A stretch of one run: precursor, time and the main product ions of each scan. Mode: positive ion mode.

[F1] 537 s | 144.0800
127.1092	100
99.1001	28
101.0013	11
111.0855	8
113.0471	6
128.0189	4
100.0418	3
118.1284	3
118.9407	2

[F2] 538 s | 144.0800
127.0602	100
84.0968	30
112.1036	25
99.0749	23
126.1307	18
116.1571	14
101.0589	14
98.0839	12
85.0241	11
102.1068	5
97.0194	5
118.1162	4
70.0581	2

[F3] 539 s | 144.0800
127.0551	100
112.1152	51
101.0742	41
117.1197	25
116.0533	18
111.1270	15
100.0694	13
115.0021	8
128.1530	8
102.0605	6
118.0094	3
84.9996	2

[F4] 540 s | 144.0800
127.0232	100
98.0895	25
99.0506	21
100.9687	20
100.0672	9
86.0529	4
102.1042	4
88.1139	4
103.0804	3
97.1316	2
111.0944	2

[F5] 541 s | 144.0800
127.0596	100
99.1067	34
112.0814	31
126.0626	22
98.0922	20
101.0623	20
84.0860	14
117.0726	12
100.0194	7
88.1212	6
102.0893	5
113.0439	5
111.1311	4
115.0561	4
85.0013	4
114.1469	4

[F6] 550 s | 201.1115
183.0897	100
129.0823	89
111.0569	25
169.0218	7
173.1036	6
157.0135	5
155.0959	5
186.0910	5
147.0760	5
101.1270	4
159.0815	3
165.1500	2
145.1187	2
171.0377	2
153.0452	2

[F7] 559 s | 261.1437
244.1534	100
243.1591	33
198.0764	28
229.0699	5
130.1348	5
215.1138	5
216.1515	3
217.0697	2
148.0901	2

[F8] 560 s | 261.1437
244.1814	100
243.1865	35
198.0986	27
229.0988	5
130.1540	5
215.1460	5
244.8400	3
148.0864	3
217.1316	2
233.1574	2
216.1877	2
225.1466	2

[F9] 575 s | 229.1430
211.1668	100
147.0927	43
129.1040	35
193.1182	11
197.0610	7
201.0572	6
111.1071	6
141.1652	3
185.0682	3
88.1216	3
187.1486	3
214.2704	2
183.1656	2
199.1454	2
186.1819	2

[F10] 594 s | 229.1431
211.1266	100
147.0882	42
129.1003	35
193.1344	11
111.0903	7
83.1096	5
197.0962	5
183.0771	5
185.0440	5
141.0779	4
201.0688	3
187.0791	3
101.1191	3

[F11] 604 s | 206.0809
188.1171	100
160.1418	65
173.9975	14
130.1309	6
118.1593	5
170.1172	5
146.1207	5

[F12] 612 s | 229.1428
211.1381	100
147.1021	37
129.1021	32
193.1156	11
197.1247	8
187.1143	7
111.1419	6
202.0852	6
141.1040	4
201.1646	3
185.0579	3
183.0490	2
199.1542	2

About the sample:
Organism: Homo sapiens
MS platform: LTQ Orbitrap Velos (Thermo Scientific)
Preparation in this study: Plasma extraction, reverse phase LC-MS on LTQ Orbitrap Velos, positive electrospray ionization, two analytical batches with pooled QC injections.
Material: maternal plasma
Title: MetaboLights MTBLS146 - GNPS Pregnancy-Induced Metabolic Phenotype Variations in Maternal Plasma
